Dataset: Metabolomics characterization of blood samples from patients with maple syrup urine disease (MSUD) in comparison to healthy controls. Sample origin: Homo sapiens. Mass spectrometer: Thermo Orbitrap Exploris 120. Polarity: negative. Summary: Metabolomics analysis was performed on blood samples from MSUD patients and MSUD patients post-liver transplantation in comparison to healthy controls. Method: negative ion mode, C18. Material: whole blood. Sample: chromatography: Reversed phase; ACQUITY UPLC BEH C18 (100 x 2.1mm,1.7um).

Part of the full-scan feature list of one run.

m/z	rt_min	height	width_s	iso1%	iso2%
132.8572	7.53	3.6e5	7	-	-
324.7257	7.53	1.9e6	8	-	-
316.7373	7.53	1.7e6	8	-	-
249.8336	7.53	1.4e6	12	-	-
286.8815	7.53	1.1e6	10	-	-
345.7535	7.53	8.8e5	6	-	-
286.7648	7.53	8.1e5	10	-	-
280.7732	7.53	7.8e5	9	-	-
317.7380	7.53	7.5e5	7	-	-
380.6873	7.53	7.2e5	5	-	-
285.7682	7.53	5.3e5	4	-	-
274.8334	7.53	4.6e5	8	-	-
290.8758	7.53	4.0e5	7	-	-
299.9083	7.53	3.0e5	6	-	-
230.8031	7.54	1.5e6	9	-	-
156.8947	7.54	1.4e6	13	-	-
250.8182	7.54	1.4e6	10	-	-
474.6098	7.54	4.7e5	4	-	-
238.7921	7.54	4.4e5	9	-	-
184.8798	7.54	3.3e5	4	-	-
282.7704	7.55	1.5e6	8	32	94
146.8658	7.55	1.3e6	15	-	-
176.8855	7.55	1.0e6	9	-	-
326.7660	7.55	6.2e5	6	-	-
224.8791	7.55	4.4e5	9	-	-
334.7120	7.55	4.0e5	3	-	-
165.0549	7.55	4.0e5	5	-	-
287.8823	7.55	3.9e5	6	-	-
112.8950	7.56	6.9e5	4	-	-
354.7695	7.56	5.7e5	6	-	-
148.8629	7.56	5.2e5	11	-	-
242.7863	7.56	4.7e5	6	-	-
250.8344	7.56	4.6e5	5	-	-
254.8390	7.56	4.4e5	13	-	-
248.8210	7.57	9.5e5	8	-	-
198.8761	7.57	7.9e5	13	-	-
248.8707	7.57	3.6e5	6	-	-
139.9413	7.57	3.4e5	12	-	-
200.8733	7.57	3.2e5	8	-	-
184.9727	7.57	3.2e5	7	-	-
108.9009	7.57	3.1e6	13	-	-
154.8976	7.57	2.1e6	15	-	-
156.8649	7.57	1.5e6	12	-	-
134.8642	7.57	1.4e6	13	-	-
144.8688	7.57	1.3e6	13	-	-
151.8733	7.57	1.0e6	11	-	-
178.8826	7.57	9.0e5	9	-	-
173.8420	7.57	7.2e5	12	-	-
175.8390	7.57	5.5e5	10	-	-
152.8830	7.57	4.6e5	18	-	-
171.8880	7.57	4.0e5	15	-	-
236.8447	7.57	4.0e5	4	-	-
258.8328	7.57	3.4e5	3	-	-
135.8938	7.58	9.9e5	11	-	-
252.8153	7.58	8.2e5	7	-	-
240.7893	7.58	6.9e5	10	-	-
256.8354	7.58	6.0e5	6	-	-
158.8620	7.58	3.7e5	3	-	-
252.9259	7.58	3.3e5	4	-	-
480.8613	7.58	3.2e5	12	-	-
183.9264	7.58	3.0e5	4	-	-
132.8669	7.59	2.5e6	12	-	-
154.8679	7.59	2.3e6	12	-	-
176.8359	7.59	1.8e6	9	-	-
136.8620	7.59	7.1e5	11	-	-
196.8790	7.59	6.7e5	10	-	-
132.8992	7.59	5.5e5	12	-	-
197.7964	7.59	5.0e5	6	-	-
182.9765	7.59	4.1e5	7	-	-
137.8909	7.59	3.7e5	6	-	-
385.8690	7.59	3.0e5	7	-	-
168.8536	7.59	2.9e5	5	-	-
167.8360	7.60	7.7e5	14	-	-
481.8625	7.60	3.8e5	5	-	-
172.8417	7.61	3.9e6	12	-	-
197.8164	7.61	4.3e5	11	-	-
195.8209	7.61	3.8e5	16	-	-
246.8062	7.61	3.2e5	3	-	-
158.8916	7.61	3.1e5	9	-	-
233.9270	7.61	3.4e5	24	-	-
454.8639	7.62	3.3e5	8	-	-
361.8481	7.62	3.2e5	6	-	-
182.8855	7.62	3.2e5	7	-	-
178.8333	7.62	3.0e5	6	-	-
152.8712	7.63	5.4e5	11	-	-
120.9538	7.64	2.7e6	17	-	-
394.9011	7.64	3.9e5	7	-	-
169.8332	7.65	8.8e5	18	-	-
197.7965	7.65	6.4e5	7	-	-
201.8071	7.65	3.1e5	8	-	-
199.7540	7.66	5.9e5	16	-	-
195.7997	7.66	5.1e5	8	-	-
132.9225	7.66	3.7e5	9	-	-
376.9100	7.67	1.5e6	16	-	-
220.8798	7.67	3.6e5	15	-	-
90.9992	7.67	3.4e5	6	-	-
159.9815	7.67	3.3e5	8	-	-
197.8578	7.68	1.1e6	14	-	-
377.9111	7.68	7.1e5	13	-	-
171.8307	7.68	5.3e5	13	-	-
197.8182	7.69	6.6e5	11	-	-
195.8598	7.69	9.3e5	15	-	-
108.9009	7.70	2.1e6	7	-	-
197.7579	7.70	9.4e5	12	-	-
170.8464	7.70	5.0e5	17	-	-
290.9499	7.71	7.7e5	14	-	-
199.8154	7.71	3.9e5	4	-	-
130.0863	7.73	1.9e6	29	-	-
197.7965	7.73	7.1e5	6	-	-
168.8492	7.73	4.6e5	16	-	-
244.9639	7.73	4.1e5	12	-	-
160.8795	7.73	3.5e5	8	-	-
90.9992	7.73	3.3e5	5	-	-
235.9357	7.73	3.1e5	10	-	-
112.9846	7.74	2.6e6	9	-	-
96.9590	7.76	2.7e6	8	-	-
163.8965	7.76	1.3e6	16	-	-
173.0298	7.76	2.9e5	3	-	-
91.0058	7.77	3.2e5	2	-	-
159.9812	7.79	2.9e5	4	-	-
197.8181	7.80	6.5e5	2	-	-
195.7998	7.80	3.9e5	9	-	-
96.9590	7.81	3.3e6	3	-	-
82.9708	7.81	2.3e6	9	-	-
112.9846	7.82	2.5e6	4	-	-
111.0189	7.83	1.5e6	28	-	-
108.9009	7.85	1.4e6	9	-	-
110.9250	7.85	3.5e6	3	-	-
112.9846	7.87	2.9e6	9	-	-
146.9377	7.87	3.7e5	3	-	-
226.9656	7.90	8.0e5	13	-	-
386.9388	7.91	6.7e5	5	-	-
207.9306	7.91	3.7e5	8	-	-
96.9590	7.91	3.8e6	8	-	-
